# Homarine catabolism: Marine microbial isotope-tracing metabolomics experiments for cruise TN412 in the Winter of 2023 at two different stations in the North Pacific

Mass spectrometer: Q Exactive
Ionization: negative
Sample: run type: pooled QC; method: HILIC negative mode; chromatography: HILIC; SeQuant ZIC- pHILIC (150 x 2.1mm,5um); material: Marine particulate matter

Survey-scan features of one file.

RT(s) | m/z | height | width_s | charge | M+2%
741 | 143.071 | 3.5e4 | 7 | - | -
742 | 122.967 | 2.4e5 | 56 | - | -
742 | 94.992 | 5.6e4 | 25 | - | -
743 | 109.040 | 2.6e5 | 12 | - | -
743 | 91.029 | 2.5e5 | 10 | - | -
743 | 65.013 | 2.4e5 | 4 | - | -
743 | 100.985 | 1.9e5 | 73 | - | -
743 | 92.024 | 1.6e5 | 4 | - | -
743 | 68.013 | 1.4e5 | 4 | - | -
743 | 163.062 | 1.3e5 | 6 | - | -
743 | 82.040 | 9.6e4 | 5 | - | -
743 | 136.051 | 9.5e4 | 12 | - | -
743 | 82.029 | 9.3e4 | 7 | - | -
743 | 148.051 | 9.1e4 | 5 | - | -
743 | 171.067 | 8.6e4 | 6 | - | -
743 | 122.035 | 8.3e4 | 6 | - | -
743 | 150.066 | 7.8e4 | 11 | - | -
743 | 180.958 | 5.5e4 | 26 | - | -
743 | 244.906 | 5.3e4 | 39 | - | -
743 | 86.024 | 4.7e4 | 16 | - | -
743 | 168.049 | 4.0e4 | 15 | - | -
743 | 132.056 | 2.5e5 | 12 | - | -
743 | 120.056 | 1.4e5 | 12 | - | -
743 | 222.915 | 1.4e5 | 33 | - | -
743 | 130.040 | 1.2e5 | 10 | - | -
743 | 146.045 | 1.2e5 | 10 | - | -
743 | 118.040 | 1.2e5 | 11 | - | -
743 | 105.045 | 1.1e5 | 14 | - | -
743 | 90.009 | 1.0e5 | 13 | - | -
743 | 147.067 | 7.6e4 | 6 | - | -
743 | 134.035 | 7.4e4 | 18 | - | -
743 | 157.051 | 7.0e4 | 18 | - | -
743 | 162.067 | 6.4e4 | 7 | - | -
743 | 93.008 | 4.7e4 | 20 | - | -
743 | 121.040 | 4.3e4 | 7 | - | -
743 | 146.071 | 3.7e4 | 7 | - | -
743 | 96.056 | 3.6e4 | 13 | - | -
743 | 211.278 | 3.1e4 | 34 | - | -
743 | 268.925 | 2.9e4 | 10 | - | -
744 | 228.932 | 2.4e5 | 31 | - | -
744 | 135.944 | 1.1e5 | 27 | - | -
744 | 346.056 | 8.6e4 | 10 | - | -
744 | 328.880 | 6.3e4 | 29 | - | -
744 | 144.975 | 4.6e4 | 33 | - | -
744 | 199.170 | 3.8e4 | 16 | - | -
744 | 208.020 | 3.2e4 | 7 | - | -
744 | 144.056 | 3.1e4 | 6 | - | -
745 | 294.904 | 1.0e5 | 24 | - | -
745 | 334.897 | 7.6e4 | 14 | - | -
745 | 262.908 | 7.4e4 | 33 | - | -
745 | 400.868 | 3.8e4 | 7 | - | -
745 | 215.010 | 3.4e4 | 12 | - | -
746 | 377.984 | 3.1e4 | 11 | - | -
747 | 249.970 | 8.9e4 | 42 | - | -
747 | 195.051 | 7.5e4 | 12 | - | -
747 | 206.046 | 4.3e4 | 20 | - | -
747 | 116.024 | 3.6e4 | 11 | - | -
747 | 124.089 | 2.2e4 | 11 | - | -
748 | 74.993 | 5.2e4 | 58 | - | -
748 | 234.932 | 4.9e4 | 26 | - | -
748 | 231.982 | 4.3e4 | 11 | - | -
748 | 114.019 | 3.8e4 | 7 | - | -
748 | 160.051 | 2.7e4 | 6 | - | -
748 | 125.035 | 2.7e4 | 6 | - | -
749 | 156.942 | 1.8e5 | 73 | - | -
749 | 110.035 | 5.9e4 | 7 | - | -
749 | 138.066 | 4.6e4 | 9 | - | -
749 | 157.011 | 4.3e4 | 7 | - | -
749 | 186.078 | 4.2e4 | 19 | - | -
749 | 140.965 | 3.9e4 | 15 | - | -
749 | 177.078 | 3.5e4 | 10 | - | -
750 | 235.121 | 6.9e4 | 21 | - | -
750 | 135.970 | 4.5e4 | 13 | - | -
751 | 141.001 | 1.1e5 | 113 | - | -
751 | 61.027 | 7.4e4 | 35 | - | -
751 | 146.965 | 7.0e4 | 21 | - | -
751 | 124.051 | 4.7e4 | 14 | - | -
751 | 126.016 | 3.5e4 | 6 | - | -
751 | 144.027 | 3.2e4 | 8 | - | -
752 | 204.913 | 6.9e4 | 26 | - | -
752 | 271.975 | 4.5e4 | 6 | - | -
752 | 189.013 | 4.3e4 | 8 | - | -
752 | 138.941 | 3.8e4 | 6 | - | -
753 | 71.013 | 4.9e4 | 25 | - | -
754 | 188.939 | 2.6e5 | 35 | - | -
754 | 61.002 | 1.7e5 | 7 | - | -
754 | 166.957 | 9.4e4 | 32 | - | -
754 | 74.024 | 8.5e4 | 16 | - | -
754 | 188.056 | 7.2e4 | 10 | - | -
754 | 99.925 | 3.0e4 | 10 | - | -
754 | 310.878 | 2.5e4 | 9 | - | -
755 | 211.278 | 3.7e4 | 11 | - | -
755 | 212.877 | 3.2e4 | 7 | - | -
755 | 151.039 | 3.0e4 | 9 | - | -
756 | 226.940 | 2.8e4 | 14 | - | -
756 | 112.998 | 2.4e4 | 6 | - | -
757 | 102.055 | 2.5e5 | 4 | - | -
757 | 174.889 | 4.1e4 | 8 | - | -
758 | 214.048 | 1.4e5 | 12 | - | -
759 | 61.006 | 4.7e4 | 5 | - | -
759 | 135.970 | 3.9e4 | 19 | - | -
759 | 239.140 | 2.8e4 | 7 | - | -
760 | 273.992 | 1.3e5 | 18 | - | -
760 | 241.996 | 5.7e4 | 15 | - | -
761 | 61.037 | 3.9e4 | 11 | - | -
761 | 115.003 | 3.3e4 | 8 | - | -
762 | 399.037 | 4.2e4 | 6 | - | -
762 | 124.088 | 2.8e4 | 9 | - | -
763 | 208.020 | 2.4e5 | 16 | - | -
764 | 134.048 | 1.0e5 | 7 | - | -
764 | 337.906 | 7.1e4 | 69 | - | -
764 | 343.077 | 6.1e4 | 10 | - | -
764 | 184.001 | 3.2e4 | 13 | - | -
764 | 353.028 | 2.4e4 | 10 | - | -
765 | 315.081 | 2.8e5 | 8 | - | -
765 | 65.013 | 2.8e5 | 4 | - | -
765 | 92.024 | 2.2e5 | 6 | - | -
765 | 68.013 | 2.2e5 | 4 | - | -
765 | 145.051 | 1.9e5 | 7 | - | -
765 | 120.056 | 1.9e5 | 6 | - | -
765 | 136.051 | 1.8e5 | 6 | - | -
765 | 163.062 | 1.5e5 | 4 | - | -
765 | 151.056 | 1.5e5 | 9 | - | -
765 | 133.051 | 1.4e5 | 4 | - | -
765 | 149.055 | 1.3e5 | 9 | - | -
765 | 134.035 | 1.2e5 | 8 | - | -
765 | 123.055 | 1.0e5 | 11 | - | -
765 | 61.017 | 1.0e5 | 34 | - | -
765 | 159.067 | 9.8e4 | 4 | - | -
765 | 321.095 | 8.1e4 | 8 | - | -
765 | 175.062 | 8.0e4 | 10 | - | -
765 | 93.008 | 6.9e4 | 8 | - | -
765 | 506.099 | 3.4e4 | 6 | - | -
765 | 307.968 | 3.3e4 | 12 | - | -
766 | 107.065 | 1.0e5 | 9 | - | -
766 | 150.059 | 9.2e4 | 10 | - | -
766 | 61.027 | 7.7e4 | 10 | - | -
766 | 169.024 | 6.5e4 | 13 | - | -
766 | 137.024 | 3.0e4 | 9 | - | -
767 | 337.063 | 2.5e5 | 9 | - | -
767 | 359.045 | 1.2e5 | 11 | - | -
767 | 150.052 | 1.2e5 | 9 | - | -
767 | 103.052 | 1.1e5 | 8 | - | -
767 | 174.041 | 9.9e4 | 14 | - | -
767 | 181.014 | 9.1e4 | 12 | - | -
767 | 231.023 | 8.7e4 | 8 | - | -
767 | 129.031 | 8.0e4 | 9 | - | -
767 | 131.082 | 7.1e4 | 9 | - | -
767 | 202.003 | 7.0e4 | 17 | - | -
767 | 106.068 | 6.9e4 | 8 | - | -
767 | 169.030 | 5.8e4 | 12 | - | -
767 | 74.024 | 4.9e4 | 15 | - | -
767 | 365.059 | 4.8e4 | 6 | - | -
767 | 283.629 | 4.0e4 | 47 | - | -
767 | 320.011 | 3.0e4 | 10 | - | -
768 | 143.034 | 2.9e4 | 9 | - | -
769 | 194.997 | 9.5e4 | 9 | - | -
769 | 214.034 | 3.8e4 | 6 | - | -
769 | 313.985 | 7.5e4 | 16 | - | -
769 | 174.088 | 6.9e4 | 8 | - | -
770 | 151.039 | 3.8e4 | 9 | - | -
772 | 212.017 | 4.9e4 | 135 | - | -
772 | 193.072 | 4.8e4 | 16 | - | -
772 | 104.034 | 3.7e4 | 6 | - | -
772 | 167.057 | 3.6e4 | 11 | - | -
773 | 172.957 | 2.7e5 | 34 | - | -
773 | 131.034 | 1.7e5 | 14 | - | -
773 | 339.037 | 7.5e4 | 7 | - | -
773 | 144.975 | 3.4e4 | 8 | - | -
773 | 339.905 | 3.1e4 | 9 | - | -
774 | 82.040 | 5.5e4 | 9 | - | -
774 | 86.024 | 4.9e4 | 25 | - | -
774 | 361.019 | 4.6e4 | 4 | - | -
774 | 194.939 | 4.6e4 | 15 | - | -
774 | 212.877 | 3.6e4 | 26 | - | -
775 | 283.629 | 3.5e4 | 4 | - | -
775 | 211.278 | 3.4e4 | 44 | - | -
775 | 187.024 | 3.3e4 | 12 | - | -
775 | 129.018 | 2.8e4 | 13 | - | -
776 | 160.061 | 6.4e4 | 6 | - | -
776 | 212.132 | 5.1e4 | 175 | - | -
776 | 165.040 | 3.0e4 | 6 | - | -
777 | 107.035 | 2.1e5 | 8 | - | -
777 | 107.043 | 5.9e4 | 6 | - | -
777 | 122.035 | 5.1e4 | 5 | - | -
777 | 112.985 | 3.0e4 | 34 | - | -
777 | 159.067 | 2.8e4 | 5 | - | -
778 | 133.032 | 4.8e4 | 9 | - | -
778 | 246.930 | 4.5e4 | 9 | - | -
778 | 95.024 | 3.3e4 | 7 | - | -
778 | 110.035 | 3.2e4 | 9 | - | -
779 | 136.043 | 3.9e4 | 7 | - | -
779 | 138.940 | 2.9e4 | 10 | - | -
780 | 88.039 | 1.3e5 | 10 | - | -
780 | 259.977 | 8.7e4 | 11 | - | -
780 | 137.040 | 4.2e4 | 9 | - | -
781 | 194.004 | 1.0e5 | 12 | - | -
781 | 299.970 | 4.2e4 | 9 | - | -
781 | 115.003 | 3.9e4 | 22 | - | -
781 | 293.952 | 3.2e4 | 7 | - | -
